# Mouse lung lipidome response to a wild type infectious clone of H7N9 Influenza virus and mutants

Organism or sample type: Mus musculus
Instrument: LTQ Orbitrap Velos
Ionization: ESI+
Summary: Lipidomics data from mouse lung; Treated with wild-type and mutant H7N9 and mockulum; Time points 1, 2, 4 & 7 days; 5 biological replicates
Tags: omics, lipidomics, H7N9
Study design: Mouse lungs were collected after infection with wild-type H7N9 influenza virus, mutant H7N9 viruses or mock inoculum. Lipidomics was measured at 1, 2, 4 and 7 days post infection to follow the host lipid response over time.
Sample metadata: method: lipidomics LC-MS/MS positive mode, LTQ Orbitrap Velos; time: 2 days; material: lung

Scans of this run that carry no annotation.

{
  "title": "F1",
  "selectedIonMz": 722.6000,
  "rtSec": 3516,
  "msms": [[184.0087, 100], [598.5851, 56], [185.0121, 33], [186.0189, 14], [581.7068, 2], [599.3013, 1], [484.4295, 1], [663.2561, 1]]
}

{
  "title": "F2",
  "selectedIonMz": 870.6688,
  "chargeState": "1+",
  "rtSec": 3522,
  "msms": [[685.6869, 100], [811.6744, 99], [852.6935, 95], [812.5844, 27], [183.9781, 26], [827.5537, 24], [687.5823, 21], [490.4019, 16], [853.7339, 13], [810.6718, 12], [772.5886, 10], [785.7595, 10], [491.3511, 9], [729.7059, 9]]
}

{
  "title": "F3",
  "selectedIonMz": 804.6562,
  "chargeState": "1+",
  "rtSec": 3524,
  "msms": [[392.2614, 100], [413.2488, 44], [786.6292, 30], [746.5823, 29], [418.2836, 27], [390.2372, 18], [416.2451, 18], [663.5787, 16], [745.5250, 15], [761.5265, 9], [619.5616, 8], [387.2448, 8], [605.6917, 8], [415.2903, 7]]
}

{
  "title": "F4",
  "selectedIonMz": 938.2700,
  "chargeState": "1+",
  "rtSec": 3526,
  "msms": [[878.6715, 100], [431.0793, 84], [283.0834, 65], [357.1386, 62], [919.9906, 57], [266.9417, 53], [354.9666, 47], [281.0220, 45], [342.1030, 41], [371.1383, 37], [447.1771, 35], [282.0807, 34], [356.1512, 32], [489.3390, 32]]
}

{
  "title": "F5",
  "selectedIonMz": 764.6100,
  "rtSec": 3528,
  "msms": [[183.9511, 100], [184.9467, 28], [185.9697, 10], [623.5671, 4], [721.4910, 4], [705.5941, 2], [746.6215, 2], [665.2584, 1], [640.5992, 1]]
}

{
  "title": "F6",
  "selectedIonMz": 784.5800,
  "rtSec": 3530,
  "msms": [[725.5807, 100], [724.8232, 18], [601.6055, 15], [184.0360, 8], [643.6525, 7], [726.3539, 4], [723.8866, 2], [579.6293, 1], [599.5535, 1], [600.6270, 1], [741.5696, 1]]
}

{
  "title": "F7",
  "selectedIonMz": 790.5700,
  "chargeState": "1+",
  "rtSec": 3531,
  "msms": [[184.0132, 100], [605.6091, 65], [649.6028, 31], [747.5840, 30], [406.3083, 23], [185.0410, 21], [772.6886, 7], [385.2714, 7], [746.6116, 4], [186.0813, 4], [606.4115, 4], [734.6046, 3], [667.6488, 3], [731.5885, 3]]
}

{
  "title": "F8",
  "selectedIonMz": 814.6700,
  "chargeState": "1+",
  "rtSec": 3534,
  "msms": [[184.0734, 100], [185.0771, 24], [186.0778, 12], [125.0000, 4]]
}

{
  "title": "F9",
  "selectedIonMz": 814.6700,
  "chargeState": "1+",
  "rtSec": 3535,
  "msms": [[183.9920, 100], [185.0173, 26], [185.9740, 11], [796.7230, 10], [771.5557, 8], [673.6128, 7], [629.6643, 6], [795.7452, 5], [755.5848, 4], [756.6796, 2], [754.6758, 2], [186.9444, 1], [525.4926, 1], [207.9920, 1]]
}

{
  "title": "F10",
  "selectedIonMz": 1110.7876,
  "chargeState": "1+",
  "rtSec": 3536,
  "msms": [[624.6324, 100], [948.7783, 26], [786.5336, 20], [1092.8130, 20], [606.6385, 18], [625.6660, 5], [1011.6729, 5], [947.9424, 3], [1093.8280, 2], [949.4543, 2], [1075.1068, 2], [505.5994, 2], [788.0237, 2], [927.8931, 2]]
}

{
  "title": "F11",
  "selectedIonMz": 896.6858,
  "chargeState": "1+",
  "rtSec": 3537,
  "msms": [[711.6633, 100], [878.6001, 48], [838.6587, 42], [837.5746, 32], [811.6860, 21], [836.6630, 19], [702.7086, 15], [798.5369, 13], [809.7712, 11], [879.6831, 9], [612.4109, 9], [860.7607, 9], [785.7113, 9], [756.6571, 8]]
}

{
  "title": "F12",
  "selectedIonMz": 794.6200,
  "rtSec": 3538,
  "msms": [[653.6128, 100], [184.0223, 35], [735.5820, 35], [751.5731, 16], [734.6322, 11], [652.8463, 5], [654.2993, 4], [750.6069, 3], [611.6996, 3], [610.6547, 2], [526.3667, 2], [651.6777, 2], [776.6567, 1], [671.6545, 1]]
}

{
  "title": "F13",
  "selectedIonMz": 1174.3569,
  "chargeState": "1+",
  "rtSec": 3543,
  "msms": [[429.1163, 100], [355.0323, 78], [1112.4121, 64], [430.1304, 62], [503.0133, 39], [356.0416, 38], [341.0894, 31], [371.0769, 26], [281.0275, 26], [445.1699, 24], [342.0781, 19], [504.1392, 19], [324.9757, 17], [446.3369, 11]]
}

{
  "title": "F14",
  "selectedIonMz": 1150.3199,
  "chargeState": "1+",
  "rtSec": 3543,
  "msms": [[1115.2546, 100], [430.1825, 14], [357.0977, 12], [431.2133, 11], [355.1183, 9], [429.2086, 9], [1113.7734, 8], [356.1654, 8], [432.1485, 6], [447.2704, 6], [433.1769, 5], [503.2997, 4], [373.2612, 4], [340.9832, 4]]
}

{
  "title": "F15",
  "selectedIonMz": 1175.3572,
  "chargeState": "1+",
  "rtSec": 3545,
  "msms": [[1114.2917, 100], [429.1042, 94], [356.0739, 63], [431.1464, 59], [355.0179, 58], [432.1340, 57], [281.1260, 43], [371.2112, 41], [430.1373, 40], [504.1506, 22], [356.9471, 21], [282.2005, 20], [327.9558, 20], [251.0281, 19]]
}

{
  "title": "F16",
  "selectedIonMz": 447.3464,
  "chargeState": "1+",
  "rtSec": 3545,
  "msms": [[289.0931, 100], [141.0956, 73], [307.1845, 33], [99.0906, 17], [85.1034, 16], [431.1299, 12], [148.9862, 6], [429.4027, 1]]
}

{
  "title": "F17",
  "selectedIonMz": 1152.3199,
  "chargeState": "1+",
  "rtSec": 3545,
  "msms": [[501.1146, 100], [711.7444, 86], [477.2391, 85], [740.7039, 81], [793.4385, 76], [309.7439, 75], [1098.3169, 73], [114.1162, 72], [621.6953, 71], [377.1371, 69], [281.9445, 69]]
}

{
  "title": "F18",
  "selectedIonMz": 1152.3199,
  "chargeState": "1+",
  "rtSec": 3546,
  "msms": [[1117.2086, 100], [430.2381, 15], [357.0535, 12], [432.1281, 11], [433.1728, 9], [431.2405, 9], [358.0887, 7], [429.1155, 7], [355.1008, 7], [356.1213, 7], [343.0827, 6], [505.1441, 5], [504.2166, 5], [1101.2654, 4]]
}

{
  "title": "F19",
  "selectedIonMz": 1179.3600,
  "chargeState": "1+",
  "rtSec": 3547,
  "msms": [[1116.3008, 100], [431.0479, 100], [355.0279, 95], [356.1094, 88], [357.0488, 86], [429.1760, 70], [430.1825, 69], [432.1680, 57], [358.0527, 52], [280.9608, 50], [1115.4027, 45], [506.1304, 41], [343.0732, 39], [342.0066, 37]]
}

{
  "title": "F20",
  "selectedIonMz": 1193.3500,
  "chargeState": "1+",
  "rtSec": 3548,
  "msms": [[811.8542, 100], [508.5422, 62], [1065.7847, 54], [805.7480, 54], [819.3967, 51], [812.8029, 47], [355.1364, 46], [1131.0813, 39], [1117.4181, 39], [810.7129, 38], [1148.2388, 36], [1174.6895, 33], [1158.8246, 32], [740.6587, 29]]
}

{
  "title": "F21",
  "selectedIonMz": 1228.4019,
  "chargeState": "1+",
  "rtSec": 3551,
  "msms": [[1170.2673, 100], [1168.9689, 96], [809.0912, 76], [1195.2799, 71], [786.6572, 68], [977.1357, 56], [557.6752, 53], [796.8511, 44], [1183.3575, 44], [1168.3165, 43], [844.6909, 33], [1142.9578, 32], [860.7112, 30], [845.5953, 26]]
}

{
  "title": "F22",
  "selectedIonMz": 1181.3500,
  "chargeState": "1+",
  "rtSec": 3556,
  "msms": [[1118.3595, 100], [357.0942, 83], [431.2123, 70], [429.2500, 57], [1102.2795, 57], [359.0532, 43], [270.9843, 32], [506.2252, 32], [358.1722, 31], [374.3094, 31], [781.3729, 27], [447.7545, 26], [505.1938, 25], [432.3408, 25]]
}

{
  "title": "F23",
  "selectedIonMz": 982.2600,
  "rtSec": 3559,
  "msms": [[445.1501, 100], [355.0391, 66], [371.0701, 64], [280.9874, 60], [429.1507, 54], [340.9687, 43], [519.1553, 27], [503.1458, 24], [266.9919, 21], [964.8954, 13], [415.0577, 12], [356.0790, 11], [593.2502, 8], [250.9585, 8]]
}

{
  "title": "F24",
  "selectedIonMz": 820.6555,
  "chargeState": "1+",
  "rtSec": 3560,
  "msms": [[679.6501, 100], [184.0342, 63], [761.6017, 58], [777.6495, 56], [762.6758, 52], [760.6080, 40], [678.5908, 20], [635.6234, 17], [802.7568, 16], [776.7577, 13], [803.6199, 6], [757.7612, 5], [552.3854, 4], [759.8204, 4]]
}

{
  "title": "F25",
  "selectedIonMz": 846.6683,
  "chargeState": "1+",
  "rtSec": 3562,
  "msms": [[705.6368, 100], [661.6948, 76], [787.5732, 66], [828.6521, 33], [786.5916, 20], [788.6453, 20], [803.6096, 19], [184.0784, 18], [663.6356, 9], [801.7423, 9], [783.8499, 8], [564.2972, 8], [605.6040, 6], [723.5333, 6]]
}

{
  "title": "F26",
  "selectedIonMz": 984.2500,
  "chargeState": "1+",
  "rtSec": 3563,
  "msms": [[371.2112, 100], [373.1322, 68], [281.0297, 68], [355.1282, 66], [430.1128, 60], [429.1652, 55], [357.1214, 53], [342.0377, 48], [446.1902, 48], [445.1045, 46], [372.1187, 42], [447.2068, 40], [431.0912, 40], [341.1580, 38]]
}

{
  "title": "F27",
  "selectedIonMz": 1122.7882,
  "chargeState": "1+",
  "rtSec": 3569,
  "msms": [[1104.9412, 100], [618.5682, 27], [942.8947, 11], [960.8700, 11], [810.7667, 9], [1059.9790, 6], [1062.7317, 5], [1106.0500, 5], [1104.2654, 5], [1028.7452, 4], [1036.9100, 4], [636.7056, 4], [700.0239, 4], [1086.8973, 4]]
}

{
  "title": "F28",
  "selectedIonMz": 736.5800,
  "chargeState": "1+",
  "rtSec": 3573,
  "msms": [[184.0229, 100], [185.0103, 28], [186.0128, 12], [612.6802, 3], [294.3171, 2], [590.7123, 1]]
}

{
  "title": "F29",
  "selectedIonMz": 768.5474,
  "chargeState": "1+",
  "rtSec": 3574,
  "msms": [[627.5762, 100], [709.5548, 28], [725.5609, 12], [708.9198, 4], [184.0286, 3], [628.2680, 3], [710.2019, 1], [750.6412, 1], [378.2772, 1], [341.2964, 1]]
}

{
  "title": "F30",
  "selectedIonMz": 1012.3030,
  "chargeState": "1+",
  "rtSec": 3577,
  "msms": [[964.1195, 100], [429.1022, 60], [503.0974, 31], [957.6554, 31], [355.0071, 29], [978.2563, 26], [430.1176, 26], [504.1843, 24], [994.8843, 22], [281.0118, 21], [995.7753, 20], [956.8889, 14], [954.8173, 12], [371.2111, 11]]
}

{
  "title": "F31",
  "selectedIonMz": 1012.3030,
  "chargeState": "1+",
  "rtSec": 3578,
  "msms": [[963.2880, 100], [503.1587, 91], [429.0988, 80], [956.6871, 78], [355.0298, 56], [281.0008, 56], [977.1613, 48], [994.0492, 27], [341.0574, 27], [955.5741, 27], [994.9430, 24], [962.3873, 23], [371.1636, 19], [445.2195, 17]]
}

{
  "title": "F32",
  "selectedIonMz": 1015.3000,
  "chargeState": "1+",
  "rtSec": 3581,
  "msms": [[966.2045, 100], [430.2709, 31], [980.4761, 22], [431.2236, 19], [504.2136, 19], [505.0824, 18], [432.0729, 14], [282.1332, 14], [429.1194, 13], [503.1279, 12], [998.0358, 12], [921.7711, 11], [355.1205, 10], [996.9705, 10]]
}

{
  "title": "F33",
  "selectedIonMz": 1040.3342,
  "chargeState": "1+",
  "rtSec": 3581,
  "msms": [[429.0612, 100], [503.1314, 86], [355.1361, 80], [963.2344, 48], [281.0282, 46], [340.9492, 27], [371.1129, 23], [977.2340, 20], [445.1816, 17], [519.1631, 11], [741.1854, 9], [249.0552, 8], [267.0150, 8], [415.0646, 6]]
}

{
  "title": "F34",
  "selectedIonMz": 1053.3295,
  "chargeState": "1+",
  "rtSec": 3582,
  "msms": [[1034.8977, 100], [1035.8596, 78], [845.6901, 73], [786.3029, 52], [810.6890, 51], [881.9816, 37], [784.9193, 34], [448.6784, 30], [1007.2633, 30], [397.3062, 28], [712.4657, 28], [640.1426, 27], [985.2053, 26], [553.6622, 26]]
}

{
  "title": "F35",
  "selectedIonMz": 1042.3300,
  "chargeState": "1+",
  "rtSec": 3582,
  "msms": [[430.0958, 100], [965.2209, 92], [504.1987, 81], [505.2329, 73], [355.1282, 71], [429.1726, 63], [341.0559, 62], [431.0951, 57], [281.0856, 55], [282.0413, 51], [357.0925, 42], [979.2113, 41], [503.2657, 39], [266.9619, 35]]
}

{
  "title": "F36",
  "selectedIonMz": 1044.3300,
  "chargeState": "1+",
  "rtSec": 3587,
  "msms": [[431.1388, 100], [505.2422, 83], [429.2559, 80], [357.1521, 79], [373.0335, 74], [506.1767, 74], [356.2055, 69], [281.1248, 62], [445.1570, 44], [967.1858, 41], [446.1486, 39], [342.1350, 38], [1026.4257, 38], [430.1725, 37]]
}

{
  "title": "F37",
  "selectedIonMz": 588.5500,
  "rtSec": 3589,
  "msms": [[570.5708, 100], [553.5431, 78], [262.2300, 78], [571.5078, 47], [314.2598, 45], [315.2383, 37], [313.2527, 25], [558.6041, 14], [280.2439, 6], [326.4019, 5], [525.2733, 5], [543.4637, 4], [572.2833, 4], [552.3411, 3]]
}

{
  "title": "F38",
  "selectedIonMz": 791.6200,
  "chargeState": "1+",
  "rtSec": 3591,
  "msms": [[184.0734, 100], [185.0771, 31], [186.0778, 22], [124.9999, 4], [187.0812, 3], [650.5200, 1]]
}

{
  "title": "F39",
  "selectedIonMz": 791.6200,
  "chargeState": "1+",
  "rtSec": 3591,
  "msms": [[183.9600, 100], [184.9459, 38], [185.9771, 25], [748.5449, 11], [650.6064, 10], [747.6495, 4], [187.0612, 3], [649.5497, 3], [732.5444, 3], [606.6221, 1], [773.6962, 1], [667.5454, 1], [507.4229, 1]]
}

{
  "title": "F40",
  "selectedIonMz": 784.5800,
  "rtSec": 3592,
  "msms": [[725.5757, 100], [724.8801, 16], [601.6085, 15], [643.6572, 7], [726.3478, 4], [184.0423, 3], [642.6580, 2], [579.7010, 2]]
}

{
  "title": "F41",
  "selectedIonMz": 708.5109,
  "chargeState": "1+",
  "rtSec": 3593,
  "msms": [[551.3287, 100], [607.3915, 66], [495.2663, 61], [184.0734, 18], [663.4534, 16], [185.0771, 4], [439.2033, 3], [186.0776, 2]]
}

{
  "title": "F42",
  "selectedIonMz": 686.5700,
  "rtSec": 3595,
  "msms": [[431.0877, 100], [361.0268, 87], [357.0682, 84], [359.0291, 76], [355.0704, 76], [343.0166, 56], [429.0895, 53], [341.0181, 50], [221.0846, 49], [360.0296, 43], [430.0904, 39], [225.0432, 39], [356.0712, 38], [341.3056, 37]]
}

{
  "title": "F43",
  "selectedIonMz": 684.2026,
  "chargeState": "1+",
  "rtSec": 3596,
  "msms": [[359.0291, 100], [341.0185, 66], [355.0706, 55], [221.0846, 36], [149.0451, 32], [225.0432, 30], [429.0894, 29], [285.0101, 25], [239.0952, 18], [299.0623, 17], [281.0516, 13], [400.9854, 13], [418.9960, 7], [167.0556, 7]]
}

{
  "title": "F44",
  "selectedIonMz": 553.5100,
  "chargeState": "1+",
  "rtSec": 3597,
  "msms": [[239.2067, 100], [240.2108, 95], [241.1629, 16], [123.0871, 13], [222.2066, 11], [137.0810, 11], [221.1986, 7], [138.1687, 7], [151.0908, 6], [125.1095, 6], [124.0944, 6], [165.1498, 5], [152.0826, 4], [166.1091, 4]]
}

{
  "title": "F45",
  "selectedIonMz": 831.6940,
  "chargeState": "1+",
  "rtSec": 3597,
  "msms": [[184.0224, 100], [446.3641, 27], [447.3815, 26], [813.7402, 14], [386.2601, 7], [385.2990, 6], [772.6053, 5], [773.6168, 4], [771.6614, 3], [812.7754, 2], [690.6066, 2], [787.7107, 2], [788.6167, 2], [646.6307, 1]]
}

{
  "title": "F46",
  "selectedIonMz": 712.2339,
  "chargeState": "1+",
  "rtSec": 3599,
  "msms": [[266.2732, 100], [294.3438, 68], [694.8062, 29], [429.1116, 24], [666.5500, 16], [653.5920, 10], [667.5334, 10], [693.6519, 9], [593.1776, 7], [280.9657, 7], [613.6509, 7], [669.6459, 6], [652.4261, 6], [503.1353, 5]]
}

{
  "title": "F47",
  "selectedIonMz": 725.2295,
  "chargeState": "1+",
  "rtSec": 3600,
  "msms": [[146.9817, 100], [579.5320, 21], [164.0083, 20], [542.4877, 16], [120.9665, 15], [601.5089, 14], [600.5663, 11], [682.4871, 9], [605.5509, 8], [666.4800, 7], [95.0857, 6], [184.0727, 5], [109.1002, 5], [333.1655, 5]]
}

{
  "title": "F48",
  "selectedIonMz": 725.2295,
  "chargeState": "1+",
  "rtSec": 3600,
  "msms": [[601.5708, 100], [364.2795, 48], [681.6399, 34], [365.2585, 31], [707.5896, 19], [682.6361, 19], [600.6986, 18], [666.4771, 17], [680.5557, 14], [362.2587, 12], [361.3365, 12], [579.6238, 11], [627.6671, 10], [706.6191, 8]]
}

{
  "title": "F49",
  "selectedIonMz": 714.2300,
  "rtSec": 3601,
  "msms": [[266.3094, 100], [696.6128, 56], [295.3585, 54], [431.1163, 46], [695.7216, 40], [697.4437, 39], [595.2287, 28], [429.1391, 27], [671.6879, 26], [669.7228, 23], [430.2777, 20], [655.6978, 19], [422.4851, 18], [373.2491, 17]]
}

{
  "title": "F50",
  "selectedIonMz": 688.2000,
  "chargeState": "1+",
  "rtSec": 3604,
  "msms": [[361.0263, 100], [343.0158, 64], [357.0678, 57], [149.0450, 43], [363.0243, 42], [362.0265, 39], [360.0291, 34], [221.0843, 34], [359.0340, 32], [431.0871, 29], [223.0802, 24], [433.0850, 24], [358.0680, 24], [344.0158, 24]]
}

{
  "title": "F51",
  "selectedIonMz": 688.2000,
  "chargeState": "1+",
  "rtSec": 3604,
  "msms": [[431.0919, 100], [433.0734, 85], [432.0779, 64], [430.0774, 27], [357.0717, 22], [429.0800, 16], [343.0155, 16], [358.0395, 11], [359.1439, 10], [356.0585, 9], [342.0595, 8], [343.9967, 7], [344.9625, 7], [355.0691, 7]]
}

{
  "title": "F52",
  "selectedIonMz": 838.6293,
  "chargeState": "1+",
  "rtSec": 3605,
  "msms": [[183.9952, 100], [653.5873, 77], [778.5774, 24], [779.5928, 12], [780.6838, 9], [654.6272, 4], [652.5991, 3], [756.5966, 3], [791.5581, 3], [777.5754, 2], [651.6037, 2], [820.6958, 2], [761.5586, 2], [655.6600, 2]]
}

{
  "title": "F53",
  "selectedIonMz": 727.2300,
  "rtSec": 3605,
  "msms": [[683.5712, 100], [684.5498, 68], [602.5975, 42], [629.6250, 30], [603.6060, 28], [709.6436, 24], [667.5891, 18], [586.5615, 16], [668.5869, 16], [365.2072, 14], [364.3118, 14], [708.6812, 11], [414.3167, 11], [682.6168, 10]]
}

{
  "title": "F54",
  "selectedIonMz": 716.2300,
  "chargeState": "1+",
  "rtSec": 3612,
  "msms": [[378.3082, 100], [575.6438, 57], [364.2853, 46], [698.6539, 33], [183.9859, 32], [339.3730, 26], [697.8116, 26], [353.2736, 12], [609.3722, 11], [656.7603, 10], [699.5969, 9], [657.4275, 8], [327.0005, 8], [671.0906, 7]]
}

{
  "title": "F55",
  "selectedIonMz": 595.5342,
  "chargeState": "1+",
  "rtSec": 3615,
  "msms": [[577.5977, 100], [339.3080, 62], [313.2927, 56], [239.2590, 16], [257.3158, 14], [283.2958, 11], [265.2637, 10], [578.3640, 4], [247.2736, 4], [339.9725, 3], [313.8999, 3], [321.3344, 2]]
}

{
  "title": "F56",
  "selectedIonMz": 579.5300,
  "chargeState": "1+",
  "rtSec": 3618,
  "msms": [[579.5347, 100], [266.1841, 25], [265.1941, 19], [240.1711, 11], [239.1693, 11], [267.1866, 9], [248.1842, 6], [247.2026, 5], [322.2315, 5], [314.2155, 3], [241.2047, 3], [321.2694, 3], [505.5815, 2], [504.5574, 2]]
}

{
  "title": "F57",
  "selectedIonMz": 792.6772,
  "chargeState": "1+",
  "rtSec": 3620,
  "msms": [[612.7616, 100], [613.6631, 97], [264.2516, 70], [631.6276, 31], [630.6572, 27], [265.2401, 23], [615.6467, 15], [614.6290, 15], [600.6847, 4], [601.7050, 4], [652.5853, 3], [366.3819, 3], [444.3523, 2], [734.6077, 2]]
}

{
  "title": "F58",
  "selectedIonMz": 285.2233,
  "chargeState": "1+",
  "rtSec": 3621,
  "msms": [[121.0665, 100], [93.0557, 41], [193.0876, 37], [267.0356, 33], [225.0708, 9], [175.0809, 8], [243.1956, 5], [268.9295, 5], [123.0989, 4], [229.1823, 4], [267.9831, 3], [135.1015, 3], [211.1887, 3], [159.0574, 3]]
}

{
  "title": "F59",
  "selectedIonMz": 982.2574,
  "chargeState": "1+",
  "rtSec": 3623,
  "msms": [[371.0768, 100], [355.0972, 96], [445.0645, 80], [429.1202, 61], [340.9946, 45], [280.9897, 45], [519.1616, 20], [433.3163, 17], [266.9658, 16], [503.1489, 13], [297.0622, 11], [325.0160, 9], [963.7953, 8], [593.0930, 6]]
}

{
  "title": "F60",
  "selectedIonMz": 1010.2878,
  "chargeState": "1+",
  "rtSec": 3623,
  "msms": [[356.1085, 100], [993.2297, 72], [281.0864, 61], [371.2245, 48], [445.2572, 41], [430.2123, 37], [355.1501, 35], [429.2773, 35], [728.6219, 34], [342.0665, 31], [520.2092, 28], [372.2085, 28], [951.8461, 24], [351.1762, 23]]
}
